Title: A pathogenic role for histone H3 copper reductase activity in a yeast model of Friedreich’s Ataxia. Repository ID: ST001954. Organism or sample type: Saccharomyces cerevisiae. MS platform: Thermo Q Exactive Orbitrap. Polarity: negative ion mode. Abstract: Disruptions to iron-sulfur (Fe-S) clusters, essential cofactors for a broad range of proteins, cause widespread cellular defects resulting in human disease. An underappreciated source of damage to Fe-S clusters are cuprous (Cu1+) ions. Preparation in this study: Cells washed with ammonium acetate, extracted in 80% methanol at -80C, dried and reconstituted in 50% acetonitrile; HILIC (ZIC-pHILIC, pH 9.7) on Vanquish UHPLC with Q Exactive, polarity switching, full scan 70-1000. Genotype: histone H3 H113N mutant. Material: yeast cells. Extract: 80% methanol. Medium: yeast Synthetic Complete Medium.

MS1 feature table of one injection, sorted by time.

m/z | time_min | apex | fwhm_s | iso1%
166.0534 | 6.89 | 2.5e6 | 59 | -
305.0448 | 6.93 | 2.3e7 | 23 | 10
165.0395 | 6.93 | 1.1e7 | 14 | 5
110.9745 | 6.93 | 3.5e6 | 12 | -
381.0802 | 6.93 | 3.0e6 | 12 | 12
129.0182 | 6.93 | 2.6e6 | 12 | -
300.1298 | 6.98 | 3.1e7 | 11 | 11
199.0006 | 6.98 | 6.5e6 | 11 | 4
96.9684 | 6.98 | 2.0e6 | 12 | -
217.0478 | 7.03 | 7.8e7 | 11 | 6
145.0131 | 7.03 | 1.1e7 | 14 | 5
245.0431 | 7.03 | 7.4e6 | 11 | 8
369.1206 | 7.03 | 3.4e6 | 14 | -
118.0355 | 7.03 | 2.9e6 | 14 | -
188.0668 | 7.03 | 2.3e6 | 20 | -
72.0078 | 7.03 | 2.2e6 | 9 | -
118.0621 | 7.03 | 1.7e6 | 14 | -
308.1157 | 7.03 | 1.7e6 | 17 | 15
191.0189 | 7.03 | 1.7e6 | 26 | -
379.0647 | 7.03 | 1.7e6 | 11 | -
118.0497 | 7.08 | 4.5e8 | 14 | 5
215.0322 | 7.08 | 3.1e8 | 11 | 6
176.0555 | 7.08 | 6.5e7 | 14 | 6
245.1140 | 7.08 | 6.9e6 | 17 | 11
291.0656 | 7.08 | 6.4e6 | 14 | 10
158.0448 | 7.08 | 6.4e6 | 14 | 5
275.0539 | 7.08 | 6.0e6 | 11 | -
74.0234 | 7.08 | 3.6e6 | 14 | -
101.0231 | 7.08 | 3.4e6 | 11 | -
161.0081 | 7.08 | 2.3e6 | 26 | 6
277.0508 | 7.08 | 2.0e6 | 11 | -
191.0665 | 7.08 | 1.7e6 | 20 | -
306.0999 | 7.08 | 1.6e6 | 11 | -
298.1142 | 7.12 | 7.7e7 | 17 | 11
89.0231 | 7.12 | 1.1e7 | 11 | -
664.1174 | 7.12 | 1.0e7 | 14 | 26
118.0153 | 7.12 | 2.2e6 | 14 | -
259.0044 | 7.12 | 2.1e6 | 14 | -
202.0714 | 7.12 | 1.8e6 | 11 | -
154.0610 | 7.17 | 5.6e8 | 8 | 12
